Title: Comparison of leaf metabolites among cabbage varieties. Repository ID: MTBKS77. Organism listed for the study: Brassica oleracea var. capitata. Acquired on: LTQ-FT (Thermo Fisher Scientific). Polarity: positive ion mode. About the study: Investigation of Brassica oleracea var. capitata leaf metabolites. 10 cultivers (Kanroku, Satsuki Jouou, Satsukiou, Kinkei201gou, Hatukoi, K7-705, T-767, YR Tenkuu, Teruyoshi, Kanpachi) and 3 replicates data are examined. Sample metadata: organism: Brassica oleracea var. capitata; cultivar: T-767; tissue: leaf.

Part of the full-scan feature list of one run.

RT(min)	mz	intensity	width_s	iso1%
46.33	718.546	1.5e4	35	-
46.36	844.534	1.7e4	10	-
46.39	376.022	1.8e4	38	-
46.39	249.206	1.7e4	21	-
46.39	378.018	1.4e4	25	-
46.39	235.165	1.4e4	15	-
46.39	540.622	9.4e3	23	-
46.39	389.111	9.3e3	25	-
46.41	308.000	2.8e4	33	-
46.41	1218.778	1.0e4	13	-
46.41	719.550	7.9e3	8	-
46.44	810.500	8.6e3	17	-
46.44	382.040	5.6e3	17	-
46.47	541.281	3.2e4	78	-
46.47	1125.756	9.2e3	20	-
46.50	1133.742	1.2e4	58	-
46.50	554.157	5.7e3	17	-
46.52	482.324	2.7e4	15	-
46.52	812.420	1.6e4	17	-
46.52	900.531	1.1e4	25	65
46.55	540.604	1.4e4	20	-
46.58	758.469	1.5e4	10	-
46.58	1101.767	9.6e3	26	-
46.58	811.878	7.4e3	18	-
46.61	480.157	1.1e4	25	-
46.61	311.994	1.0e4	12	-
46.61	381.029	7.5e3	31	-
46.66	266.232	2.8e4	10	-
46.66	1102.617	9.4e3	15	-
46.66	1123.794	6.4e3	16	-
46.69	541.281	2.8e4	15	-
46.69	309.997	2.5e4	28	-
46.69	345.282	2.1e4	18	-
46.69	1119.657	1.2e4	22	-
46.69	338.341	1.1e4	36	-
46.72	327.271	3.3e4	28	-
46.72	555.175	2.8e4	151	-
46.72	463.130	1.9e4	23	-
46.72	253.086	1.0e4	12	-
46.74	1066.641	1.5e4	44	-
